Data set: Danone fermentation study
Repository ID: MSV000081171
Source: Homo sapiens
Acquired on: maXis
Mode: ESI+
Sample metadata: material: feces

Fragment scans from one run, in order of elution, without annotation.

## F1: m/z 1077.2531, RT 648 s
1077.2512 100
1075.7288 22
1075.5531 2
1075.2786 1
1075.1731 2
1074.7841 3
1074.2504 4
1074.1010 2
1073.6708 1
1053.2074 2
1052.6989 1
1047.7025 2
1047.2147 3
1030.2791 1
1024.6946 2
1012.5368 1
983.6517 1
959.1420 1
936.5329 1
923.1713 1
911.6301 2
853.5821 1
838.8466 1
835.1981 1
770.8482 4
702.8505 1
604.0322 1
566.9068 1
557.9506 1
498.9073 1
448.9844 1
430.9083 6
362.9253 6
226.9515 8
213.1014 1

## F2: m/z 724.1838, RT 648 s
724.1859 21
722.5139 14
722.4675 11
721.4859 17
720.4656 13
706.1512 16
686.4463 33
685.4313 100
612.4372 14
554.3698 14
496.3283 17
447.2942 15
420.8857 11

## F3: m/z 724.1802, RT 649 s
724.1829 27
721.4706 19
720.6241 13
706.5006 17
686.4362 23
685.4403 100
679.4617 14
621.4009 16
503.3173 15
447.2889 13
408.2647 13
389.2501 12
273.1913 13
226.9492 12

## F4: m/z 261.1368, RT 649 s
259.0898 53
245.1541 58
210.8905 100
205.1732 86
190.0918 69
189.0946 47
164.0670 83
125.0349 56

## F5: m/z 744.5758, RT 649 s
743.0086 2
742.8424 3
742.5909 2
742.4895 3
741.6055 3
741.4882 3
740.4926 3
737.6454 2
726.5062 22
726.1663 37
725.8345 100
725.4977 74
725.1440 10
724.9041 2
724.8224 8
720.6537 2
678.6326 3
677.5922 9
676.5867 14
662.2115 2
641.6595 2
608.9698 2
371.2422 2
362.8851 2
294.9370 3
270.9816 3
226.9515 10
158.9644 4
147.9962 2

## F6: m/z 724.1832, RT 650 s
724.1813 44
721.4897 28
720.5301 15
706.4783 21
686.4404 39
685.4377 100
505.3485 20
503.3170 14
409.2625 20
325.2182 22
313.1957 14
247.8336 17
99.0802 22

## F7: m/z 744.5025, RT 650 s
744.5048 28
742.6742 3
742.5133 3
742.4690 4
742.0031 4
741.5187 3
740.5974 2
734.7821 2
733.5158 2
726.8546 7
726.5002 27
726.1648 64
725.9296 4
725.8358 85
725.5015 100
725.3098 3
725.2576 3
725.1513 6
724.7994 6
718.2071 3
701.5071 3
677.5862 6
676.5834 11
672.1472 3
648.1244 3
575.7717 2
505.3470 3
430.9178 4
362.9312 3
349.2096 2
266.9673 3
226.9510 13
202.9842 2
200.9620 2
150.1275 5

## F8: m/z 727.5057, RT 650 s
725.8331 100
725.4987 79
725.1512 4
724.8192 3
685.4362 2

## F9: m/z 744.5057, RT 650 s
744.5023 30
742.8512 2
742.4689 3
742.4172 3
741.7065 3
741.4794 3
740.8759 2
730.4780 3
726.8401 11
726.6555 3
726.5007 28
726.3743 2
726.2910 2
726.1691 63
725.8340 99
725.7436 2
725.4996 100
725.2808 3
725.1534 10
724.8203 6
724.6388 2
720.1320 2
676.5885 14
540.8867 2
487.3169 2
362.9253 2
294.9371 2
226.9529 9
150.1329 3

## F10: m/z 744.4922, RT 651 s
744.4974 34
742.8450 2
742.5029 2
741.9989 3
740.8319 3
726.8291 5
726.5034 18
726.1708 53
726.0560 2
725.9984 2
725.9080 3
725.8326 92
725.6805 2
725.5741 2
725.4979 100
725.1852 3
725.1473 3
724.8138 6
678.5793 2
676.5823 4
605.9059 2
430.9163 3
226.9517 10
150.1277 5
135.0027 2
90.9771 3

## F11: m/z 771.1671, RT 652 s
769.6232 11
769.5310 12
769.1939 23
768.8437 23
768.6131 4
768.5106 7
768.2026 5
767.6384 9
755.5097 5
752.7351 4
750.5184 6
745.1884 4
744.8337 9
744.5090 7
734.6465 4
726.8307 4
726.4875 11
726.1786 18
725.8287 36
725.4982 30
725.1408 4
721.5435 4
706.6186 4
635.8819 5
634.8723 10
603.3992 6
566.8973 14
499.8996 4
498.8991 24
486.3326 4
430.9120 23
362.9247 27
228.9536 4
226.9524 100
158.9642 23
90.9780 4

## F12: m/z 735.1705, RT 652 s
735.1645 100
733.6193 10
733.5771 17
733.4902 26
732.0396 10
731.9967 7
719.8911 8
719.6876 8
719.5023 7
704.5142 8
698.4611 13
689.4540 16
676.6486 7
676.4623 7
667.4043 7
662.7303 8
614.0365 7
566.8950 9
498.9006 12
431.9293 8
430.9414 17
430.9066 25
421.2330 10
362.9323 15
315.2023 6
294.9370 7
226.9509 75
183.0596 9
158.9646 22

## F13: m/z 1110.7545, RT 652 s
1110.7612 10
1107.2949 15
1106.9176 10
1106.7393 24
1106.2456 15
1105.2968 10
1078.2588 34
1078.0237 9
1077.7521 39
1077.2528 60
1076.7445 74
1076.2257 9
1048.6041 9
974.8138 27
880.9386 9
853.7162 9
838.8349 12
770.8522 11
702.8590 14
671.2758 9
662.7328 10
566.8803 14
498.8986 14
473.1416 10
472.9085 9
460.9449 9
430.9158 53
381.0337 8
367.2068 9
362.9225 44
269.1288 10
265.9601 9
226.9520 100
174.9572 12
158.9650 31
135.0051 8

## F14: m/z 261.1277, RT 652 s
261.1302 100
245.1503 2
221.1660 2
191.9020 2
189.0863 2
90.9750 4

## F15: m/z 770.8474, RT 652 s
769.1938 38
768.8417 14
768.5193 5
768.0249 7
767.6177 7
767.5698 8
767.5271 9
759.8878 5
749.1787 7
745.4943 9
745.1539 8
744.8394 12
744.5105 13
744.1666 10
737.4974 5
734.0054 5
726.8377 11
726.5098 21
726.1713 25
725.8325 49
725.4963 21
678.3204 6
634.8849 14
615.5605 5
568.8892 5
566.8891 32
498.9028 26
446.2996 6
430.9153 23
362.9249 27
337.1039 6
227.9488 6
226.9514 100
189.1616 5
162.9995 5
158.9664 20

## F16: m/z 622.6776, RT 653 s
622.6754 100
620.3761 30
619.6810 8
619.4389 15
619.3718 40
619.3315 10
619.2540 8
608.6627 8
573.3516 8
539.9783 10
505.3263 7
490.0360 7
401.9437 7
386.8622 9
362.9582 8
358.3588 6
354.2483 9
353.0542 8
351.0374 8
341.3830 6
312.2983 10
311.2931 15
293.1924 8
281.0033 6
265.9779 9
261.1070 7
226.9491 17
216.9217 10
158.9640 18
90.9756 11
88.1207 8

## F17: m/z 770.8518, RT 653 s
769.1868 36
768.8570 34
768.6204 5
768.5828 4
768.4918 4
768.1933 6
767.7812 6
767.6083 6
767.5406 10
767.4106 4
745.5114 7
745.1741 5
744.8395 14
744.5065 16
735.1198 4
726.5126 21
726.1711 45
725.9609 4
725.8361 47
725.4955 32
706.6313 5
702.8635 5
634.8785 12
566.8841 20
561.3777 5
502.9286 4
499.9097 6
498.9031 48
430.9180 39
382.8261 5
362.9244 37
337.1057 4
298.9668 4
227.9534 7
226.9514 100
158.9661 28

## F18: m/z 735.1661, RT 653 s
735.1618 97
733.6285 9
733.5520 11
733.4894 26
733.1339 9
732.5068 18
731.8085 13
730.9360 18
719.0068 10
711.2286 9
709.8123 10
700.4998 14
697.7955 9
693.2980 10
690.4463 10
530.9047 9
447.9107 12
430.9019 24
421.2963 12
421.2393 12
362.9215 34
331.2234 9
305.2086 9
264.9651 11
226.9513 100
200.9619 9
158.9667 22
132.9912 18

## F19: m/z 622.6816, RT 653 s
622.6729 100
620.8120 10
620.5949 10
620.4962 14
620.4544 10
620.3701 38
620.3204 14
619.4234 51
619.3759 55
606.0030 10
585.5048 10
573.3635 22
567.5921 14
515.3486 10
488.8607 14
469.3448 10
420.8856 20
353.0360 10
340.3633 11
316.8495 10
311.2732 12
310.1699 13
294.9315 10
226.9545 29
190.8672 10
149.0213 11
90.9741 10

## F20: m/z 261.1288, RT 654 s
261.1299 100
259.1192 1
212.9815 2
206.1167 1
205.1225 1
192.9756 1
189.0902 1
188.0847 1
164.0662 1
139.0701 2
128.0628 1
107.9654 1
106.9541 2
91.9806 1
90.9735 1

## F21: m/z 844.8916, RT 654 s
843.2282 10
843.1856 7
842.7072 9
842.2437 22
841.9006 23
841.5624 33
841.2355 29
840.8983 23
833.5153 8
824.1359 8
823.5833 21
823.2496 49
823.0516 8
822.8990 70
822.5665 100
822.2350 85
821.7505 10
821.5513 13
820.5611 17
815.5630 8
815.0496 12
803.2147 9
769.1357 8
725.8398 15
706.6345 14
699.8057 10
447.3041 7
430.9168 9
416.8661 8
362.9232 21
298.9752 11
257.1156 7
249.1701 7
227.9573 13
226.9478 31
158.9668 11

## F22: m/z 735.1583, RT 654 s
735.1631 100
733.5594 6
733.4908 30
733.2490 10
732.6627 9
731.8428 6
731.5957 7
731.4303 7
722.4714 6
719.8287 8
698.4842 12
698.4207 6
689.4447 13
631.4207 6
500.8935 6
498.9209 9
478.3410 7
448.0265 7
430.9150 52
362.9289 25
313.1989 6
226.9514 42
184.9761 8
158.9645 43

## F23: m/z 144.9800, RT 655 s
144.9820 34
131.9626 11
123.9651 3
121.9664 100

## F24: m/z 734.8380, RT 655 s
734.8291 100
732.8472 18
732.3466 11
731.8342 15
731.5414 20
730.8491 12
722.3089 11
699.6557 10
681.4836 10
680.9650 11
664.5898 10
631.4069 16
628.3046 13
566.9026 11
430.9159 54
379.2591 16
371.2352 10
370.9765 16
362.9267 47
329.2513 10
261.0287 10
257.9142 11
226.9507 79
192.9827 10
158.9578 21
158.9438 18
128.9515 19
117.0915 10

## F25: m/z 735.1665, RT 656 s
735.1663 61
733.5685 7
733.4975 12
733.4439 7
731.4583 7
729.8351 5
719.2310 5
716.4909 7
689.4484 7
680.7378 5
664.6180 5
604.9040 7
597.0189 5
584.3914 8
521.0618 5
498.8956 6
466.8006 7
447.3061 6
437.7786 10
430.9174 22
420.4651 5
362.9242 21
305.8802 7
294.9417 9
286.1850 5
280.0943 5
273.1696 6
226.9526 100
158.9638 12
135.0017 5

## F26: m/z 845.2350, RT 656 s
843.5508 44
842.5463 7
842.4060 7
842.2302 11
841.8967 18
841.7181 5
841.5770 26
841.2419 21
838.1423 5
823.9388 8
823.5671 14
823.2333 22
822.9684 8
822.9085 45
822.7045 7
822.5726 77
822.2357 100
822.1704 6
821.8815 6
821.5637 6
817.0081 5
815.0184 6
804.7219 6
803.5249 6
791.5338 5
786.8817 6
755.3886 5
725.8212 9
664.6255 5
498.8932 10
430.9113 12
298.9771 12
265.9581 5
238.9500 7
226.9545 45
158.9641 26

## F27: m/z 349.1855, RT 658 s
349.1835 100
347.2071 6
347.1289 4
308.2242 3
304.1829 4
159.1128 4
150.1274 4
90.9777 3

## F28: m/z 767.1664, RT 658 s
765.6473 6
765.5177 5
764.6661 4
764.4977 14
764.1956 9
763.5065 12
745.8306 6
745.5009 13
745.1679 22
744.8407 32
744.5051 33
744.1786 18
740.8355 4
726.4991 8
726.4235 4
726.1693 10
725.8319 11
725.5109 18
725.2717 4
723.9925 4
706.9871 5
679.4694 6
634.8919 11
566.8957 13
498.9051 21
447.3000 4
430.9123 17
362.9290 16
309.7044 4
294.9423 7
261.1801 4
226.9513 100
197.1162 5
158.9657 11
101.0714 21
84.1120 4

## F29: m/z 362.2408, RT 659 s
362.2431 100
360.3244 2
360.1966 5
344.1140 3
272.0931 2
268.3044 2
243.1021 3
227.9546 5
226.9516 69
225.8812 2
224.9782 2
199.9925 2
163.0717 2
159.9654 2
158.9648 56
144.9791 2
91.0601 3
90.9773 59
79.1058 4

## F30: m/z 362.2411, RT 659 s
362.2408 100
360.3647 4
360.3235 1
360.2574 1
360.1877 3
246.2787 2
241.8198 2
228.9541 1
227.9574 3
227.1912 1
226.9864 2
226.9508 54
176.9690 2
158.9645 38
106.9495 1
90.9766 56

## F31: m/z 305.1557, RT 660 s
305.1574 100
303.1722 2
303.1351 2
302.9785 2
302.3064 2
265.9826 2
245.0897 2
215.0485 2
212.2366 5
107.9653 3
107.0515 2
91.0553 4

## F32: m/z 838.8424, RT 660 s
837.0619 3
836.0984 2
835.7388 2
822.9080 5
822.5732 6
822.2387 4
820.5725 3
817.6285 3
807.5522 2
785.3620 4
770.8392 3
702.8525 19
651.6171 2
634.8757 9
568.8972 3
567.8908 3
566.8884 36
498.9059 5
496.0440 2
454.9937 2
431.9153 8
430.9124 27
401.9421 2
362.9266 21
336.9320 5
294.9344 9
276.9724 2
275.0948 2
247.0383 3
228.9562 5
227.9541 6
226.9519 100
158.9650 17
139.0725 2

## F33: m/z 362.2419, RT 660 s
362.2420 100
360.3701 1
360.2292 1
322.9424 1
295.0902 1
294.9449 1
276.2337 1
261.0116 1
251.8995 1
245.9738 1
227.9603 1
227.2159 1
226.9507 24
225.9265 1
176.9756 1
164.0827 1
158.9641 22
91.0538 1
90.9782 26

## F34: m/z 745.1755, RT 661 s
745.1770 67
743.5034 5
742.8604 4
732.1015 3
728.8232 3
727.5076 3
726.8466 16
726.5092 27
726.1646 55
725.9374 3
725.8337 100
725.7119 6
725.4990 85
725.3421 6
724.8078 4
724.0912 4
644.7849 4
608.8661 3
472.9047 3
430.9102 6
336.9262 3
255.1497 3
226.9501 7
201.9546 3
200.9517 15
158.9645 5

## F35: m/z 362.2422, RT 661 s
362.2422 100
360.3746 2
360.3269 1
360.1528 1
306.9467 1
303.2195 1
297.0002 1
268.2938 1
227.9535 1
226.9524 21
224.9322 1
176.9774 1
163.0742 2
159.9619 1
158.9662 13
145.0202 1
91.0510 1
90.9765 16

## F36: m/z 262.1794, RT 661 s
262.1793 100
204.0208 7
189.0949 3
181.0039 4
178.1280 2
171.1118 2
164.1046 4
161.1014 3
157.1075 2
147.0774 4
144.9771 4
123.0451 2
121.9534 4
121.0651 5
95.1166 3
92.1017 4

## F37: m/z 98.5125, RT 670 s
97.0091 12
96.0100 79
95.0121 3
90.9481 12
89.9617 4
88.0043 3
87.0047 100
86.0096 10
77.9968 3
77.0016 3

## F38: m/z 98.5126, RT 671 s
97.0115 11
96.0103 84
90.9492 12
89.9998 3
88.9541 10
88.0078 6
87.0058 100
86.0017 6
81.9377 4
78.0035 6
77.9589 5

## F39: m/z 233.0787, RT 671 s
233.0800 100
215.0218 2
211.9391 13
210.9166 3
193.9277 9
191.0972 2
190.9700 2
188.9220 7
186.9305 2
170.9172 5
169.9097 3
167.9512 2
166.9672 2
164.9392 2
156.8003 4
155.9749 2
153.9792 2
149.9487 2
128.9850 2
121.9680 2
105.0347 10

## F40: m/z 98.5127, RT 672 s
97.0103 20
96.0873 3
96.0103 100
90.9427 3
89.9632 5
88.0056 5
87.0872 4
87.0627 4
87.0042 94
78.9927 5
77.9991 5
77.9815 7
